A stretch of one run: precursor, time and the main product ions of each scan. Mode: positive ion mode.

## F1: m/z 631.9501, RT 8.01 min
87.0504: 26%
89.0645: 13%
99.0839: 19%
103.0428: 34%
108.0907: 41%
115.0814: 25%
117.0969: 100%
133.0912: 20%
157.1074: 20%
157.1268: 28%
161.0852: 24%
175.1386: 89%
179.1001: 15%
186.1297: 21%
233.1783: 48%
313.1979: 21%
317.1584: 23%
353.2371: 15%
371.2426: 16%
375.2005: 30%
389.2533: 31%
433.2454: 41%
434.2492: 14%
447.2921: 24%
491.2870: 35%
545.3625: 13%
549.3282: 33%
550.3281: 21%
605.4037: 22%
606.4000: 14%
607.3660: 45%
608.3741: 16%
628.4316: 17%
628.9217: 17%
629.4391: 22%

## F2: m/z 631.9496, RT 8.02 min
81.0387: 9%
87.0494: 30%
99.0856: 34%
103.0436: 53%
108.0928: 21%
115.0796: 18%
117.0963: 100%
133.0926: 9%
157.1251: 22%
161.0858: 17%
175.1379: 53%
186.1283: 20%
233.1793: 32%
255.1618: 12%
313.2027: 23%
317.1620: 15%
353.2267: 15%
371.2471: 13%
375.2051: 12%
389.2536: 19%
429.2826: 10%
433.2413: 39%
447.2893: 11%
491.2859: 22%
545.3551: 8%
549.3294: 29%
550.3211: 9%
605.4116: 22%
605.9101: 12%
607.3617: 13%
608.3732: 11%
628.4321: 15%
628.9194: 11%
629.4315: 13%

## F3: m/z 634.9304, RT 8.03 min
99.0879: 24%
103.0445: 63%
108.0918: 28%
115.0811: 19%
117.0957: 100%
157.1091: 18%
157.1266: 33%
161.0857: 15%
175.1376: 90%
186.1269: 14%
233.1794: 34%
255.1590: 17%
313.2028: 32%
331.2144: 20%
353.2358: 24%
357.1872: 22%
375.2052: 33%
389.2559: 49%
433.2396: 55%
445.2864: 15%
447.2994: 15%
491.2862: 29%
492.2848: 21%
505.3445: 25%
549.3245: 55%
563.3798: 24%
605.4064: 41%
605.9106: 23%
607.3665: 44%
608.3705: 15%
631.4578: 26%
632.4661: 19%
633.3693: 14%

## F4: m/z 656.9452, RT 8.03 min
87.0510: 24%
89.0659: 23%
99.0870: 34%
103.0444: 22%
115.0812: 14%
117.0963: 100%
131.0751: 36%
147.0699: 15%
157.1093: 22%
157.1260: 24%
172.0946: 13%
175.1370: 84%
233.1767: 31%
303.1431: 15%
313.2025: 14%
361.1829: 19%
371.2468: 19%
389.2504: 32%
419.2244: 25%
433.2444: 13%
447.2951: 15%
477.2652: 28%
505.3371: 28%
535.3063: 27%
553.3339: 12%
593.3477: 18%
627.4135: 25%
641.3962: 17%
651.3940: 21%
655.4188: 39%

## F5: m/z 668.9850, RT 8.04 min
87.0506: 26%
99.0871: 32%
117.0960: 100%
131.0758: 97%
133.0904: 22%
157.1272: 22%
175.1377: 74%
177.1163: 36%
195.1272: 29%
233.1737: 15%
507.3179: 17%
623.4109: 26%
634.4146: 91%
634.9114: 31%
665.4122: 20%
665.4806: 23%
666.4555: 30%
667.4124: 30%

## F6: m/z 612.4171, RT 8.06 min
81.0372: 22%
115.0814: 24%
117.0626: 18%
117.0964: 61%
135.1240: 19%
157.1129: 21%
175.1058: 24%
175.1366: 74%
186.1263: 16%
233.1788: 35%
261.2260: 35%
279.2369: 100%
280.2392: 20%
305.2545: 16%
313.1981: 20%
331.1745: 17%
331.2055: 16%
389.2167: 47%
389.2512: 26%
447.2507: 33%
447.2847: 35%
505.3065: 46%
563.3391: 60%
583.3965: 88%
583.9002: 37%
584.3932: 17%
609.3431: 48%
610.3503: 40%

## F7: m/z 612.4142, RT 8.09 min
87.0500: 26%
99.0872: 48%
108.0928: 30%
115.0799: 28%
117.0593: 68%
117.0986: 76%
140.0716: 70%
157.1279: 33%
175.1379: 100%
186.1257: 26%
233.1814: 31%
279.2384: 73%
280.2338: 29%
313.2088: 25%
331.1667: 21%
331.2051: 30%
371.2111: 21%
371.2438: 21%
389.2190: 40%
389.2571: 33%
447.2583: 78%
448.2556: 27%
485.3585: 36%
505.2950: 44%
563.3483: 46%
564.3460: 23%
583.3964: 61%
583.8836: 33%
584.4055: 27%
609.3497: 92%
609.4324: 23%
610.3503: 35%

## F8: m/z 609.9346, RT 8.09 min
99.0836: 46%
115.0788: 48%
117.0596: 49%
117.0963: 100%
137.1398: 32%
157.1109: 47%
175.1358: 85%
184.0745: 36%
233.1784: 48%
255.1562: 41%
279.2296: 45%
291.2365: 31%
313.2001: 57%
325.2151: 67%
326.2171: 61%
371.2421: 30%
389.2161: 36%
389.2526: 42%
390.2164: 30%
447.2635: 45%
459.3497: 44%
485.3642: 46%
505.3024: 47%
563.3446: 67%
564.3444: 49%
583.3920: 75%
584.4069: 28%
603.4015: 29%
606.4137: 47%
607.3821: 54%
607.4650: 44%
608.3713: 52%
608.4044: 62%

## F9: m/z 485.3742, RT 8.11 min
321.2792: 100%
322.2837: 22%
323.2854: 4%
482.3698: 13%
483.3502: 29%
483.3814: 39%

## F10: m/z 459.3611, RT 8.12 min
95.0912: 5%
109.1047: 4%
149.1010: 8%
163.1164: 8%
165.0959: 100%
166.1004: 12%
177.0960: 11%
191.1125: 7%
203.1112: 7%
205.1265: 17%
219.1435: 4%
441.3387: 5%
457.3479: 9%

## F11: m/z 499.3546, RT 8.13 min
372.2243: 12%
481.3206: 25%
497.3585: 100%

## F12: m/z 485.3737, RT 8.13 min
321.2804: 13%
482.3699: 4%
483.3828: 100%

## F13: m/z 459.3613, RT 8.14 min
91.0601: 5%
95.0901: 4%
107.0897: 6%
109.1074: 6%
121.1090: 4%
123.1215: 5%
133.1058: 5%
137.1020: 5%
147.1223: 4%
149.1028: 12%
149.1382: 6%
151.1156: 5%
163.1183: 6%
165.0956: 100%
166.0981: 18%
177.0934: 11%
177.1698: 6%
187.1168: 4%
189.1720: 7%
191.1074: 7%
197.0798: 5%
203.1124: 5%
205.1249: 16%
457.3521: 39%

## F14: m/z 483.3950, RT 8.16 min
95.0904: 6%
187.0402: 11%
194.1292: 6%
223.0709: 6%
321.2807: 63%
322.2847: 10%
331.2617: 10%
399.3237: 9%
451.3527: 7%
453.3697: 30%
465.3687: 10%
466.3806: 7%
480.3186: 18%
481.2593: 13%
481.3032: 19%
481.3671: 100%

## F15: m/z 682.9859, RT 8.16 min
87.0507: 32%
99.0864: 29%
103.0426: 33%
108.0908: 15%
115.0806: 25%
117.0960: 100%
118.0987: 9%
137.1121: 8%
147.0714: 13%
157.1081: 32%
157.1251: 20%
175.1382: 57%
186.1281: 30%
205.1112: 19%
215.1464: 11%
233.1791: 36%
255.1612: 10%
291.2172: 9%
313.2019: 18%
331.2171: 14%
361.1868: 14%
371.2461: 12%
389.2544: 17%
419.2325: 19%
447.2912: 14%
477.2699: 20%
505.3362: 12%
535.3077: 20%
536.3176: 8%
563.3806: 8%
593.3480: 25%
594.3665: 11%
651.3948: 19%
656.4415: 12%
656.9499: 10%
679.4561: 22%

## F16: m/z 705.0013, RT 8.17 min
87.0496: 15%
99.0856: 23%
103.0454: 37%
108.0921: 25%
115.0809: 34%
117.0961: 100%
133.0909: 15%
147.0675: 15%
157.1098: 36%
158.1301: 12%
163.1021: 16%
175.1383: 75%
184.0793: 14%
186.1286: 16%
233.1797: 41%
242.2889: 19%
243.2946: 9%
249.1343: 12%
291.2244: 10%
313.2011: 18%
331.2120: 10%
347.1717: 9%
389.2585: 17%
405.2144: 19%
447.2943: 11%
463.2425: 12%
505.3344: 10%
521.2945: 19%
563.3787: 9%
579.3270: 25%
637.3843: 22%
695.4176: 42%
701.4737: 44%
701.9761: 38%
703.4158: 12%
703.4626: 17%

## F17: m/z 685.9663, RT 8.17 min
87.0505: 23%
99.0853: 31%
103.0437: 27%
108.0930: 17%
115.0800: 28%
117.0958: 100%
147.0721: 20%
157.1113: 26%
157.1253: 33%
172.0964: 20%
175.1376: 76%
186.1299: 22%
205.1145: 24%
233.1768: 38%
255.1594: 21%
263.1521: 15%
285.1341: 17%
291.2175: 18%
313.2035: 27%
331.2125: 27%
361.1882: 37%
389.2528: 43%
419.2319: 38%
447.2945: 46%
477.2700: 41%
478.2705: 13%
505.3409: 23%
535.3083: 40%
536.3179: 16%
593.3537: 57%
594.3525: 18%
651.3923: 55%
652.3928: 14%
656.4443: 23%
656.9474: 14%
684.4069: 13%

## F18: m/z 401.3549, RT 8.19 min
81.0757: 7%
95.0913: 7%
97.0703: 55%
98.0738: 5%
107.0915: 6%
109.0702: 100%
109.1066: 8%
110.0738: 7%
119.0910: 6%
121.1060: 8%
123.0856: 19%
123.1225: 5%
133.1075: 9%
135.1226: 9%
145.1059: 4%
147.1214: 9%
149.1018: 4%
149.1379: 9%
159.1216: 7%
161.1370: 7%
163.1155: 6%
163.1526: 4%
175.1536: 6%
177.1310: 8%
185.1378: 6%
189.1688: 4%
201.1695: 4%
213.1681: 4%
253.2008: 4%
271.2112: 5%
281.2304: 4%
299.2395: 14%
365.3221: 9%
383.3335: 25%
384.3417: 8%

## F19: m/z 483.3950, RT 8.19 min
187.0410: 17%
194.1325: 5%
321.2795: 41%
453.3739: 19%
454.3680: 5%
480.2947: 4%
481.2562: 6%
481.2966: 10%
481.3671: 100%

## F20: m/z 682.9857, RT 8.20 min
89.0655: 14%
99.0863: 19%
103.0451: 31%
103.0794: 13%
108.0925: 34%
115.0798: 25%
117.0953: 99%
119.0754: 13%
131.0753: 15%
133.0907: 17%
147.0727: 30%
157.1248: 29%
172.0949: 17%
175.1380: 76%
186.1278: 25%
205.1073: 19%
233.1797: 52%
263.1500: 18%
313.2031: 26%
331.2136: 16%
349.2592: 17%
361.1826: 23%
389.2584: 19%
419.2317: 25%
447.2940: 37%
477.2705: 29%
505.3394: 16%
535.3054: 23%
593.3546: 23%
651.3917: 32%
657.4492: 14%
678.9530: 23%
679.4556: 100%
679.9531: 25%
680.4217: 14%
680.4792: 23%

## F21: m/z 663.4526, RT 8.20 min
87.0503: 22%
89.0662: 16%
99.0860: 42%
103.0439: 70%
108.0905: 14%
115.0805: 32%
117.0955: 100%
118.1007: 14%
133.0905: 16%
157.1092: 32%
157.1273: 36%
161.0866: 16%
175.1369: 72%
176.1454: 15%
186.1264: 16%
233.1804: 42%
313.2051: 34%
317.1559: 17%
331.2098: 18%
375.1989: 34%
389.2558: 36%
390.2559: 15%
433.2480: 52%
434.2421: 19%
447.3000: 42%
491.2919: 45%
505.3393: 23%
549.3303: 50%
550.3256: 19%
563.3888: 15%
607.3714: 28%
608.3658: 17%
634.4244: 19%
634.9410: 25%
661.3600: 21%
661.4600: 51%

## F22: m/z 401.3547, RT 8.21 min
81.0763: 7%
95.0911: 9%
97.0704: 65%
98.0745: 4%
107.0911: 7%
109.0702: 100%
109.1063: 8%
110.0732: 8%
119.0910: 5%
121.1069: 8%
123.0855: 19%
123.1219: 6%
133.1060: 8%
135.1216: 8%
137.1375: 4%
145.1056: 5%
147.1221: 11%
149.1010: 4%
149.1374: 8%
159.1217: 7%
161.1375: 7%
163.1161: 5%
173.1374: 6%
175.1528: 5%
177.1326: 8%
185.1381: 4%
187.1532: 4%
189.1684: 5%
199.1540: 4%
213.1689: 4%
253.1981: 5%
271.2091: 7%
299.2407: 15%
365.3224: 7%
383.3346: 25%
384.3385: 6%

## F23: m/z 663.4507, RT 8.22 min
87.0513: 27%
99.0861: 63%
103.0442: 54%
108.0910: 54%
115.0796: 34%
117.0966: 76%
118.0992: 26%
133.0907: 29%
157.1278: 64%
175.1357: 90%
179.1019: 22%
186.1274: 65%
233.1788: 75%
313.1965: 31%
317.1599: 34%
331.2094: 46%
371.2343: 21%
375.2043: 26%
389.2508: 37%
429.2839: 24%
433.2431: 48%
447.2913: 24%
491.2845: 47%
492.2941: 25%
549.3264: 48%
607.3712: 44%
627.4207: 25%
634.4238: 28%
637.4050: 22%
660.4178: 41%
661.4035: 26%
661.4651: 100%

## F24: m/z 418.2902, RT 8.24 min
95.0906: 8%
106.0703: 100%
107.0721: 6%
107.0920: 4%
108.0846: 7%
109.0714: 8%
118.0718: 9%
120.0853: 6%
123.0504: 8%
130.0704: 9%
135.1218: 5%
146.1008: 6%
277.2242: 4%
366.2794: 5%
384.2301: 5%
384.2933: 95%
385.2984: 28%
386.2984: 6%

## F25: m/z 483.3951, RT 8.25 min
481.2689: 17%
481.3679: 100%

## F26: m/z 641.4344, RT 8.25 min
87.0495: 20%
89.0661: 16%
99.0854: 13%
115.0806: 17%
117.0610: 26%
117.0958: 100%
133.0886: 18%
157.1076: 11%
157.1277: 20%
158.1331: 12%
175.0981: 14%
175.1376: 50%
177.1176: 19%
186.1286: 22%
215.1689: 11%
233.1800: 35%
255.1576: 15%
273.1766: 14%
313.2027: 19%
331.1799: 13%
331.2114: 20%
371.2038: 14%
371.2359: 14%
389.2235: 19%
389.2530: 24%
429.2849: 16%
447.2603: 18%
447.2985: 23%
505.3188: 30%
506.3029: 11%
563.3369: 30%
612.4145: 35%
612.9191: 25%
621.3836: 28%
622.3894: 12%
639.3624: 12%

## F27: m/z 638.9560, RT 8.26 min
87.0510: 30%
99.0854: 42%
108.0927: 20%
115.0811: 29%
117.0606: 73%
117.0950: 100%
118.0625: 17%
133.0907: 29%
157.1273: 41%
175.1010: 37%
175.1367: 100%
233.1770: 35%
255.1623: 40%
331.1765: 39%
331.2121: 24%
371.2426: 30%
389.2236: 46%
389.2484: 57%
390.2198: 20%
447.2596: 51%
505.3026: 35%
563.3437: 54%
564.3603: 18%
581.2383: 17%
612.4225: 60%
612.9224: 29%
621.3770: 47%
635.3954: 19%
635.4315: 41%
635.7332: 32%
636.0717: 26%
637.3232: 18%

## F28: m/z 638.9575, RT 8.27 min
87.0495: 20%
89.0664: 24%
99.0851: 15%
108.0926: 27%
115.0795: 28%
117.0590: 46%
117.0968: 100%
118.0987: 15%
133.0883: 15%
144.0843: 12%
157.1092: 18%
157.1263: 26%
175.1385: 75%
177.1214: 13%
233.1785: 38%
255.1595: 13%
313.1693: 14%
313.2011: 24%
331.2139: 13%
337.0279: 13%
371.2495: 13%
389.2123: 23%
389.2556: 29%
390.2533: 16%
429.2555: 15%
447.2564: 53%
447.2949: 24%
505.3008: 41%
563.3421: 42%
581.2357: 15%
612.4188: 40%
612.9230: 27%
613.4150: 27%
621.3886: 37%
635.4222: 15%
636.0860: 16%

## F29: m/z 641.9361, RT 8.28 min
87.0498: 13%
99.0851: 34%
108.0927: 14%
115.0785: 19%
117.0597: 28%
117.0962: 100%
133.0933: 26%
157.1096: 23%
175.1024: 15%
175.1362: 37%
177.1153: 16%
186.1305: 14%
233.1811: 29%
313.1693: 12%
331.2166: 20%
371.2391: 19%
389.2203: 47%
389.2525: 38%
447.2578: 47%
447.2944: 31%
448.2604: 16%
487.3194: 12%
505.2982: 41%
505.3346: 28%
506.3065: 12%
563.3537: 30%
612.4218: 36%
612.9234: 27%
613.4146: 13%
619.3799: 12%
621.3793: 25%
622.3869: 17%
639.3881: 21%

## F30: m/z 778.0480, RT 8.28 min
87.0496: 26%
89.0667: 12%
99.0850: 20%
103.0434: 26%
108.0925: 17%
115.0808: 32%
117.0963: 100%
118.0986: 11%
133.0899: 20%
157.1253: 40%
166.1339: 12%
175.1384: 84%
176.1407: 14%
180.0951: 17%
186.1302: 18%
215.1501: 12%
233.1783: 51%
255.1612: 16%
291.2187: 22%
297.1573: 17%
319.1393: 12%
331.2180: 17%
377.1828: 20%
389.2542: 15%
435.2330: 12%
447.2935: 17%
493.2646: 18%
551.3088: 12%
609.3475: 12%
667.3843: 21%
725.4271: 23%
726.4307: 16%
774.0189: 17%
774.5214: 65%
775.0169: 34%
775.5290: 12%

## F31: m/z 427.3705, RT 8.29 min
137.1007: 6%
149.1008: 14%
163.1169: 9%
165.0960: 100%
166.0983: 11%
175.1168: 5%
177.0965: 12%
189.0953: 5%
191.1114: 11%
203.1129: 8%
205.1269: 16%
219.1429: 5%

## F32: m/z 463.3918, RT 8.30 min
149.1012: 13%
163.1163: 9%
165.0957: 100%
166.0991: 10%
175.1157: 6%
177.0959: 13%
191.1110: 13%
203.1123: 9%
205.1264: 21%
219.1423: 7%
231.1422: 9%
345.2815: 4%
427.3596: 24%
428.3635: 9%

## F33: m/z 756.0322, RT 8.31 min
87.0512: 23%
99.0865: 39%
103.0448: 33%
108.0913: 28%
115.0804: 32%
117.0961: 99%
133.0903: 14%
147.0706: 19%
157.1093: 30%
157.1260: 33%
158.0776: 20%
175.1377: 100%
176.1430: 19%
186.1277: 26%
207.1261: 13%
233.1792: 51%
244.1746: 11%
255.1637: 12%
313.2027: 16%
331.2105: 15%
333.1548: 20%
371.2408: 11%
389.2538: 24%
391.1945: 16%
447.2947: 27%
485.3605: 15%
505.3318: 17%
507.2791: 23%
565.3193: 14%
623.3625: 14%
681.4055: 24%
711.9468: 11%
739.4435: 28%
752.0027: 11%
752.5000: 28%
753.0056: 21%

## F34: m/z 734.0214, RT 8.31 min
87.0495: 15%
99.0860: 35%
103.0450: 35%
108.0925: 19%
115.0802: 32%
117.0963: 94%
131.0732: 11%
133.0915: 12%
137.1112: 9%
147.0699: 13%
157.1272: 41%
163.1007: 19%
175.1376: 100%
176.1393: 12%
186.1275: 20%
191.0929: 10%
233.1794: 45%
234.1780: 9%
249.1400: 14%
313.2007: 22%
331.2158: 14%
371.2392: 10%
389.2509: 24%
405.2084: 11%
447.2969: 15%
463.2521: 18%
505.3338: 13%
521.2908: 17%
563.3757: 17%
579.3398: 18%
603.4084: 11%
621.4109: 12%
637.3763: 19%
695.4218: 22%
696.4196: 9%
730.4908: 15%

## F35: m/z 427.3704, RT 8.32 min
137.1006: 7%
149.1010: 16%
163.1164: 9%
165.0961: 100%
166.0990: 10%
177.0953: 12%
191.1107: 16%
203.1107: 9%
205.1270: 18%
219.1420: 6%

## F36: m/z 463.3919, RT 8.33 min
149.1010: 10%
163.1160: 10%
165.0959: 100%
166.0995: 13%
177.0960: 14%
191.1115: 11%
203.1100: 8%
205.1269: 19%
219.1436: 9%
231.1415: 7%
427.3589: 22%
428.3636: 6%

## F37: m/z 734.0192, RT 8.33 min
87.0489: 20%
99.0860: 35%
103.0438: 26%
108.0927: 27%
115.0802: 35%
117.0967: 100%
133.0915: 22%
137.1116: 13%
157.1088: 32%
157.1263: 39%
163.1029: 15%
175.1378: 90%
186.1292: 19%
194.1104: 13%
215.1487: 13%
233.1783: 44%
249.1364: 15%
291.2228: 12%
313.2026: 18%
331.2130: 22%
347.1732: 18%
371.2428: 16%
389.2512: 42%
405.2110: 24%
447.2939: 31%
463.2589: 22%
505.3376: 25%
521.2982: 16%
563.3784: 14%
579.3431: 25%
637.3765: 28%
679.4579: 11%
695.4173: 30%
696.4281: 12%
730.4896: 27%
731.0007: 16%

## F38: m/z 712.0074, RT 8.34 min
87.0510: 30%
99.0863: 25%
103.0453: 28%
108.0914: 18%
115.0813: 39%
117.0963: 100%
118.1017: 12%
133.0914: 16%
137.1123: 13%
147.0696: 15%
157.1082: 37%
157.1276: 36%
172.0941: 11%
175.1378: 92%
177.1166: 11%
186.1285: 28%
205.1119: 18%
230.1386: 11%
233.1786: 62%
244.1694: 12%
291.2214: 15%
313.2016: 21%
331.2140: 17%
361.1862: 32%
371.2488: 12%
389.2549: 32%
419.2309: 32%
447.2932: 27%
477.2702: 30%
505.3424: 20%
535.3104: 23%
563.3803: 21%
593.3490: 27%
651.3962: 40%
709.4412: 39%
710.4486: 17%

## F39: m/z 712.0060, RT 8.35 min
87.0490: 16%
99.0851: 26%
101.1014: 8%
103.0441: 26%
108.0913: 15%
115.0814: 21%
117.0966: 100%
118.0972: 8%
137.1114: 11%
147.0710: 15%
157.1088: 26%
157.1273: 26%
175.1372: 62%
186.1290: 28%
205.1111: 23%
215.1520: 8%
233.1790: 28%
255.1619: 8%
291.2187: 13%
313.1969: 16%
331.2155: 8%
361.1851: 13%
389.2551: 30%
419.2258: 33%
447.2963: 20%
477.2714: 26%
485.3720: 8%
487.3330: 8%
505.3365: 14%
535.3098: 18%
593.3563: 25%
594.3539: 14%
651.3975: 29%
685.9630: 9%
708.4570: 10%
709.4346: 25%

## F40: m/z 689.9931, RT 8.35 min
87.0493: 34%
89.0650: 16%
99.0859: 41%
103.0447: 48%
108.0910: 53%
115.0800: 51%
117.0604: 12%
117.0964: 100%
133.0912: 19%
157.1071: 23%
157.1282: 37%
159.1413: 17%
175.1384: 76%
177.1192: 20%
179.1038: 17%
186.1268: 31%
215.1474: 15%
233.1790: 66%
255.1712: 15%
291.2234: 23%
313.2062: 12%
331.2135: 21%
375.1997: 34%
389.2547: 25%
433.2484: 29%
447.2922: 26%
448.3013: 12%
491.2899: 34%
505.3401: 23%
549.3303: 34%
564.3920: 16%
603.4075: 13%
607.3658: 29%
665.4085: 39%
686.4600: 12%
688.4360: 12%

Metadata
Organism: Mus musculus
Acquired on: impact
Treatment: uninfected control
Health: healthy
Extract: 50% methanol
Method: LC-MS C18 positive ESI, maXis Impact
Latitude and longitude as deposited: 32.84 N, 117.26 W
Infection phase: pre
Time: day 0 post-infection
Material: feces
